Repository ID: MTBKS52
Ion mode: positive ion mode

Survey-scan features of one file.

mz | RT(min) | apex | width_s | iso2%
161.987 | 11.70 | 5.1e0 | 3 | -
110.022 | 11.71 | 6.8e1 | 4 | -
114.029 | 11.71 | 9.1e0 | 5 | -
139.996 | 11.73 | 3.4e1 | 8 | -
113.969 | 11.73 | 2.9e1 | 3 | -
109.518 | 11.73 | 2.3e0 | 4 | -
110.526 | 11.75 | 1.4e1 | 7 | -
249.926 | 11.75 | 4.4e0 | 5 | -
140.956 | 11.75 | 2.2e1 | 5 | -
124.968 | 11.75 | 9.1e0 | 5 | -
107.070 | 11.75 | 4.1e0 | 4 | -
119.018 | 11.76 | 5.1e0 | 7 | -
1103.291 | 11.76 | 4.1e0 | 4 | -
272.888 | 11.77 | 6.1e0 | 3 | -
184.993 | 11.80 | 8.9e1 | 11 | -
100.028 | 11.80 | 7.1e0 | 5 | -
174.962 | 11.83 | 8.1e0 | 4 | -
534.349 | 11.83 | 5.1e0 | 4 | -
114.079 | 11.83 | 4.1e0 | 5 | -
223.995 | 11.84 | 4.3e1 | 6 | -
165.990 | 11.84 | 2.4e1 | 6 | -
112.519 | 11.85 | 3.4e1 | 9 | -
154.975 | 11.86 | 4.1e1 | 6 | -
113.973 | 11.86 | 2.7e1 | 7 | -
423.329 | 11.86 | 9.9e0 | 3 | -
137.971 | 11.86 | 9.6e0 | 5 | -
126.966 | 11.86 | 8.1e0 | 4 | -
167.998 | 11.88 | 6.2e0 | 4 | -
115.978 | 11.89 | 1.3e1 | 5 | -
143.008 | 11.89 | 1.0e1 | 4 | -
108.022 | 11.89 | 8.1e0 | 5 | -
139.988 | 11.90 | 3.6e1 | 8 | -
187.990 | 11.90 | 1.0e1 | 6 | -
109.015 | 11.90 | 4.0e0 | 4 | -
313.239 | 11.91 | 5.8e1 | 9 | -
102.044 | 11.91 | 5.1e0 | 4 | -
357.273 | 11.91 | 1.0e2 | 4 | -
110.018 | 11.91 | 6.5e1 | 4 | -
358.269 | 11.92 | 2.6e1 | 3 | -
141.966 | 11.93 | 8.3e1 | 12 | -
166.986 | 11.93 | 1.3e1 | 3 | -
423.314 | 11.93 | 9.1e0 | 4 | -
112.955 | 11.93 | 8.1e0 | 5 | -
128.956 | 11.94 | 2.2e1 | 9 | -
142.998 | 11.94 | 1.1e1 | 4 | -
393.327 | 11.94 | 7.0e0 | 2 | -
357.266 | 11.95 | 9.0e1 | 5 | -
100.509 | 11.95 | 4.5e1 | 7 | -
102.027 | 11.95 | 8.1e0 | 5 | -
155.963 | 11.95 | 5.1e0 | 3 | -
140.957 | 11.96 | 1.7e1 | 8 | -
102.034 | 11.96 | 1.2e1 | 8 | -
401.294 | 11.97 | 1.0e2 | 5 | -
186.974 | 11.97 | 7.7e1 | 10 | -
380.314 | 11.97 | 9.1e0 | 11 | -
366.322 | 11.97 | 1.7e1 | 5 | -
101.071 | 11.98 | 3.0e1 | 7 | -
284.940 | 11.99 | 1.3e1 | 5 | -
110.021 | 12.02 | 7.6e1 | 34 | -
165.988 | 12.02 | 3.0e1 | 8 | -
358.258 | 12.02 | 2.0e1 | 6 | -
113.969 | 12.02 | 3.2e1 | 8 | -
423.330 | 12.02 | 1.2e1 | 4 | -
108.022 | 12.02 | 7.1e0 | 4 | -
113.016 | 12.04 | 2.8e1 | 6 | -
183.963 | 12.04 | 9.1e0 | 5 | -
101.077 | 12.05 | 1.9e1 | 3 | -
139.023 | 12.05 | 1.3e1 | 2 | -
137.975 | 12.05 | 1.2e1 | 4 | -
152.979 | 12.05 | 6.1e0 | 5 | -
182.975 | 12.07 | 7.7e1 | 12 | -
489.348 | 12.07 | 3.6e1 | 6 | -
223.993 | 12.08 | 5.0e1 | 5 | -
125.963 | 12.08 | 1.5e1 | 3 | -
379.313 | 12.08 | 1.4e1 | 4 | -
172.968 | 12.09 | 1.1e1 | 5 | -
159.961 | 12.09 | 8.1e0 | 4 | -
125.986 | 12.09 | 7.1e0 | 4 | -
357.272 | 12.10 | 9.7e1 | 3 | -
141.962 | 12.11 | 6.7e1 | 5 | -
149.991 | 12.11 | 1.7e1 | 3 | -
151.987 | 12.11 | 9.1e0 | 6 | -
110.517 | 12.11 | 5.1e0 | 5 | -
115.967 | 12.12 | 1.5e1 | 5 | -
102.035 | 12.12 | 1.3e1 | 3 | -
140.998 | 12.13 | 3.4e1 | 7 | -
454.320 | 12.13 | 2.8e1 | 3 | -
108.026 | 12.13 | 1.0e1 | 5 | -
402.295 | 12.13 | 3.0e1 | 3 | -
130.970 | 12.13 | 3.0e1 | 5 | -
143.967 | 12.14 | 5.2e1 | 4 | -
128.959 | 12.14 | 1.9e1 | 5 | -
113.017 | 12.15 | 3.6e1 | 10 | -
139.029 | 12.15 | 1.7e1 | 4 | -
114.015 | 12.16 | 1.0e1 | 3 | -
274.884 | 12.16 | 5.1e0 | 5 | -
100.510 | 12.17 | 4.6e1 | 9 | -
187.973 | 12.19 | 9.1e0 | 5 | -
100.015 | 12.20 | 1.3e1 | 6 | -
313.234 | 12.21 | 6.1e1 | 4 | -
